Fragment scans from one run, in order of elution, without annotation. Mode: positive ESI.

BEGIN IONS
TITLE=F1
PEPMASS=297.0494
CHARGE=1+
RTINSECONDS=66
122.071 2
191.076 5
217.091 100
235.102 13
297.048 62
END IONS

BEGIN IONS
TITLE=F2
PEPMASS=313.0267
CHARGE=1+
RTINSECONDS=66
163.027 3
181.038 2
207.053 8
231.054 4
233.069 66
234.072 3
251.080 42
252.083 2
313.026 100
END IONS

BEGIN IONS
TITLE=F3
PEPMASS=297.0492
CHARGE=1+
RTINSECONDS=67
122.071 4
146.117 2
191.076 5
217.091 100
235.102 14
297.048 62
END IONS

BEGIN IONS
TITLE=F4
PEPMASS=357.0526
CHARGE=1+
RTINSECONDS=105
207.053 3
233.069 7
251.079 4
277.095 100
278.098 9
295.105 3
357.051 97
END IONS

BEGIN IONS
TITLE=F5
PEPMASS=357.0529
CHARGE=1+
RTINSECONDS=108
84.080 3
183.112 4
207.054 3
211.107 2
233.069 6
244.129 2
251.079 5
277.095 94
295.105 5
339.157 3
357.051 100
END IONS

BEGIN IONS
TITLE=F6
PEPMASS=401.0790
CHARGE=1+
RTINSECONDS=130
233.069 2
277.095 7
321.121 94
322.125 11
401.078 100
END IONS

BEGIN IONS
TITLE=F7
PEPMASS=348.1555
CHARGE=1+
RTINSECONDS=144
84.080 38
96.080 4
284.138 13
302.149 100
330.137 2
END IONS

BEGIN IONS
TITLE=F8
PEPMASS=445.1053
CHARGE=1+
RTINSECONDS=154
277.095 2
321.121 3
365.147 64
366.151 10
445.104 100
END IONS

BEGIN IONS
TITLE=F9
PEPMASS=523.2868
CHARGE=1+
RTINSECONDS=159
84.080 3
89.059 5
130.086 4
133.085 3
134.096 8
197.128 100
241.118 3
283.171 7
505.179 5
END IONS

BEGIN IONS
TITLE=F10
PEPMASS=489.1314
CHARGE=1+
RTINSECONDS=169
233.069 1
277.095 2
321.121 1
365.147 3
409.173 41
410.177 9
411.178 1
489.130 100
END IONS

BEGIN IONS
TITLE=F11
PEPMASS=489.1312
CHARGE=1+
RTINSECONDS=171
233.069 1
277.095 2
321.121 1
365.147 3
409.173 37
410.177 6
489.130 100
END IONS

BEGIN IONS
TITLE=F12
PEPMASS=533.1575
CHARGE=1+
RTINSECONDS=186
233.069 1
251.079 1
277.095 2
303.111 1
321.121 1
365.147 1
409.173 2
453.199 33
454.202 6
533.155 100
END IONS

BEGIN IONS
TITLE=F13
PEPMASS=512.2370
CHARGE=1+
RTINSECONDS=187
144.080 2
213.122 3
298.089 8
323.120 31
351.115 30
369.125 100
370.128 5
452.162 3
END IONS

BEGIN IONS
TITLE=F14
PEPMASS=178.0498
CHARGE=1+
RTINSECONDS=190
134.006 2
150.091 1
160.075 1
178.050 100
END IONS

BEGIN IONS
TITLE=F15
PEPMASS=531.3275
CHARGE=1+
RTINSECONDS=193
59.958 5
79.871 6
98.009 6
134.148 7
141.849 6
144.080 100
145.947 6
161.107 27
177.833 5
212.766 7
393.216 13
END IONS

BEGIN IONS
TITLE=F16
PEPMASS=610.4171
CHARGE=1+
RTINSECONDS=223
135.116 29
152.143 100
END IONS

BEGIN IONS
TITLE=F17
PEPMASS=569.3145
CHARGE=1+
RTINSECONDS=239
569.312 100
END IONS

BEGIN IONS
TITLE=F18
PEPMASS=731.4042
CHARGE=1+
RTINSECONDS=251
731.400 100
END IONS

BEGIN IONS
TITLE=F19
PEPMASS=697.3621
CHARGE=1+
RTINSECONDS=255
697.359 100
697.462 3
END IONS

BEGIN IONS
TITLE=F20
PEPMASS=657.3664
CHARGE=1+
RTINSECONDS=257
657.363 100
END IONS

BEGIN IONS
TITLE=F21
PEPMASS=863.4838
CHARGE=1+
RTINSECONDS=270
405.176 1
863.478 100
END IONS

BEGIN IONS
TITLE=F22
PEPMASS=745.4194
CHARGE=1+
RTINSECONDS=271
745.416 100
745.583 3
END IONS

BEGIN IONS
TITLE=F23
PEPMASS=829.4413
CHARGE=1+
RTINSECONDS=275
829.437 100
END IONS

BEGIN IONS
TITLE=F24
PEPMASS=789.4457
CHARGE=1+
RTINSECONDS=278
789.442 100
789.566 4
789.624 3
END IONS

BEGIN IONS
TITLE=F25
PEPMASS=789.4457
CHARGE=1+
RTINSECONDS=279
789.442 100
789.624 3
END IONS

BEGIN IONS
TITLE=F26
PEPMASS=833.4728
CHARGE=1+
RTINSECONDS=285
833.468 100
833.601 4
833.665 3
END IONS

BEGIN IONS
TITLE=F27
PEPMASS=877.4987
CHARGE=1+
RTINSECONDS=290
877.493 100
877.635 5
877.706 4
END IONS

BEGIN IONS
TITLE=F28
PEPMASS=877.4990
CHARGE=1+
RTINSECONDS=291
877.494 100
877.638 4
877.706 4
END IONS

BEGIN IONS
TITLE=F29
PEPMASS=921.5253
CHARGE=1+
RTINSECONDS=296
921.520 100
921.674 4
921.749 4
END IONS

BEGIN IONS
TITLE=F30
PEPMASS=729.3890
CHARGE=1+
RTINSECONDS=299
729.384 100
END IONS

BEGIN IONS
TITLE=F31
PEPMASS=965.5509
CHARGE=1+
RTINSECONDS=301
965.544 100
965.709 5
965.791 4
END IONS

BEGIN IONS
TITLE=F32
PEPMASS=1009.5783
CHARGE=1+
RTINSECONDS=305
1009.572 100
1009.748 5
1009.834 5
END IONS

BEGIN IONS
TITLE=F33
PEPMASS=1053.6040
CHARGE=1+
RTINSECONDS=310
1053.597 100
1053.790 4
1053.875 4
END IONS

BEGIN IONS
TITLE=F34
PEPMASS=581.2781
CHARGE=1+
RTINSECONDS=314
348.199 100
END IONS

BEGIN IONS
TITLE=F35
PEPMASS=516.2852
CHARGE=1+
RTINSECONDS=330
156.076 100
157.080 31
391.190 41
466.093 23
483.098 25
484.107 29
498.126 50
END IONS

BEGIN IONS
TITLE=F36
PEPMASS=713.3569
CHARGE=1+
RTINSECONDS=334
182.179 100
END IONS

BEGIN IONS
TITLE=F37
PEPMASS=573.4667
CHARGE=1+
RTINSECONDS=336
125.874 2
129.102 3
159.091 46
182.190 100
END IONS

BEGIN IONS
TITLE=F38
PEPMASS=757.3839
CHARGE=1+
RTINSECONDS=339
757.376 100
END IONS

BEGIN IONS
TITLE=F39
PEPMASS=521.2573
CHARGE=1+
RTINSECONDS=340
520.167 2
520.275 1
521.178 100
521.253 81
END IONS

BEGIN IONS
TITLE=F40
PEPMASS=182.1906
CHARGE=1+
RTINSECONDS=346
100.112 3
182.190 100
END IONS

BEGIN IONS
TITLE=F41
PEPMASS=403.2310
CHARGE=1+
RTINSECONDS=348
287.146 1
331.208 30
345.188 7
403.234 100
END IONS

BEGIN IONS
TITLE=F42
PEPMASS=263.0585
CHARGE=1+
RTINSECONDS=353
245.046 100
END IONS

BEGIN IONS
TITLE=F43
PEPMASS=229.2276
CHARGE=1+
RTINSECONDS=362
184.169 100
229.226 97
END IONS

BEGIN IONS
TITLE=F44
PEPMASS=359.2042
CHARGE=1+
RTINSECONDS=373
300.216 1
359.203 100
END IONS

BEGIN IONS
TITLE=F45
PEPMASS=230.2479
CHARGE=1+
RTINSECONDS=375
212.237 4
230.247 100
END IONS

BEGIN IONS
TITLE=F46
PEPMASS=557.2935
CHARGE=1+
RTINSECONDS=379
556.279 10
557.291 100
557.365 3
END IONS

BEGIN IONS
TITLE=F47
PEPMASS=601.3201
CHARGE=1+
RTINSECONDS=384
600.305 21
601.317 100
END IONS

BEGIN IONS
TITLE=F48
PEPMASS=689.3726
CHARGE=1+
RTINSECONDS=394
159.090 1
689.368 100
END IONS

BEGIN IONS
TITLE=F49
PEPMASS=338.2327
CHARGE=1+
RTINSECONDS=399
118.086 86
320.222 4
338.234 100
END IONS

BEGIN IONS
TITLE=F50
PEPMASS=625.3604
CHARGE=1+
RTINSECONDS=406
180.101 5
343.166 9
344.171 13
357.179 9
358.187 6
359.195 23
399.185 4
413.205 5
468.244 4
482.265 10
484.279 41
500.277 100
589.352 18
END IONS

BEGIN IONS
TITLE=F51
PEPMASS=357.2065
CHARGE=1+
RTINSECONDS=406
99.043 100
200.129 31
315.178 45
325.071 55
342.073 69
END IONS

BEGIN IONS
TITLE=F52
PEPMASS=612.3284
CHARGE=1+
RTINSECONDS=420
126.091 3
260.128 5
284.128 3
302.138 17
326.138 19
344.148 100
362.157 5
409.211 14
423.227 5
427.222 19
441.235 3
451.222 8
469.231 19
487.248 2
552.310 3
612.328 6
END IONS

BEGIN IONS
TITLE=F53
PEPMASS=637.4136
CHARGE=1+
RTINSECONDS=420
514.250 1
637.411 100
END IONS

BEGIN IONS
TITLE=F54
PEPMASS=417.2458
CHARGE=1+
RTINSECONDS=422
417.208 24
417.248 100
END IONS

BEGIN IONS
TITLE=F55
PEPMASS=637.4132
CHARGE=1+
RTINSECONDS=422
637.411 100
END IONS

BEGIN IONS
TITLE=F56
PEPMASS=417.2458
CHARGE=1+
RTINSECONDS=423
417.207 49
417.251 100
END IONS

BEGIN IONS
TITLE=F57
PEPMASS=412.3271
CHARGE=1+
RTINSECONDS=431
50.921 2
68.922 2
70.940 2
76.097 2
84.068 2
245.826 2
252.890 3
287.175 7
313.839 3
389.244 2
412.321 100
END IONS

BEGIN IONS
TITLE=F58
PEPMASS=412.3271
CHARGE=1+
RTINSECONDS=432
56.072 2
95.056 2
128.876 2
133.086 3
287.172 9
288.159 8
341.110 2
342.104 2
354.851 2
355.836 2
389.814 2
412.321 100
END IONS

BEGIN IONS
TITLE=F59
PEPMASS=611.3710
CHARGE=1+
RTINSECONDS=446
359.195 8
360.199 18
361.201 16
484.279 9
485.282 42
486.285 100
611.370 32
END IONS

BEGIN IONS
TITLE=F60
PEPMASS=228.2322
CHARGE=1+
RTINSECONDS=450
227.083 2
227.999 10
228.075 12
228.091 12
228.231 100
END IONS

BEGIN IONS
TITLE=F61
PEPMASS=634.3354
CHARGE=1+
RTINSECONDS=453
63.029 18
72.968 20
78.911 23
78.964 21
88.861 19
123.125 23
208.993 19
277.039 22
311.243 20
367.777 22
371.967 22
372.051 23
402.203 40
492.218 51
507.847 25
509.227 100
END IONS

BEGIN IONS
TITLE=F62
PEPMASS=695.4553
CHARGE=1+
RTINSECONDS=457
206.483 3
695.453 100
END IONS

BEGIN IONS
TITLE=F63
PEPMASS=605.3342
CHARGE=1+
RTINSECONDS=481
299.137 2
313.154 18
357.180 8
480.247 100
481.254 8
END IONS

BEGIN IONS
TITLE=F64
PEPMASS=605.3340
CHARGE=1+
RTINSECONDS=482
313.153 22
315.170 2
357.180 7
480.247 100
481.253 8
END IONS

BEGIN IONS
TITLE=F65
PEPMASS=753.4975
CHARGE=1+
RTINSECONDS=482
753.495 100
753.615 3
753.663 3
END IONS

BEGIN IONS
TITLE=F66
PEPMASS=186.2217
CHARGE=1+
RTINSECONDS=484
186.042 1
186.221 100
END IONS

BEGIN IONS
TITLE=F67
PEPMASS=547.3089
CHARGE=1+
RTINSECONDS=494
141.848 1
475.286 49
476.289 34
477.291 4
547.304 100
END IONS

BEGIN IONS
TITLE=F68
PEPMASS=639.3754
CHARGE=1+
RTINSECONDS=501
166.086 10
208.096 25
291.169 100
301.152 7
305.184 6
309.178 4
333.180 25
END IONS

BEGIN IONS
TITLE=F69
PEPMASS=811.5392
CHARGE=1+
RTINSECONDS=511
265.152 1
811.537 100
END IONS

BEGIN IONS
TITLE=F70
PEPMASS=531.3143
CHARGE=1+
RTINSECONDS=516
115.074 1
531.310 100
END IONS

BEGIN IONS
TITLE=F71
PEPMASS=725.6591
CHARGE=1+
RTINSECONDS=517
71.954 11
90.981 11
91.944 10
123.834 10
128.023 10
167.110 10
188.087 10
200.237 27
214.252 100
268.263 17
293.180 11
302.974 11
332.793 11
427.887 16
503.909 10
703.943 15
END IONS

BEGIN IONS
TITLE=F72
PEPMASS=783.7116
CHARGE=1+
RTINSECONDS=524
214.252 100
215.256 52
216.259 10
END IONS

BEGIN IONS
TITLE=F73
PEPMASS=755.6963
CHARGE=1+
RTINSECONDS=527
214.252 100
215.256 49
216.259 11
END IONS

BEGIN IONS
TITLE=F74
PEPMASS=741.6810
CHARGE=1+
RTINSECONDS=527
214.252 100
215.256 47
216.259 10
END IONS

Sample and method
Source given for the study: environmental samples
Instrument: LTQ Orbitrap Elite
Study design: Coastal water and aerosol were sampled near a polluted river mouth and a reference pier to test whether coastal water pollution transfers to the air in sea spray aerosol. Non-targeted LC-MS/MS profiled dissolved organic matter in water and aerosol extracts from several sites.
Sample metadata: extract: PPL solid-phase extraction; latitude and longitude as deposited: 32.55 N, 117.08 W; method: LC-MS/MS positive mode, LTQ Orbitrap Elite; setting: river water (Tijuana River); site: Tijuana River; material: seawater or river water
Study: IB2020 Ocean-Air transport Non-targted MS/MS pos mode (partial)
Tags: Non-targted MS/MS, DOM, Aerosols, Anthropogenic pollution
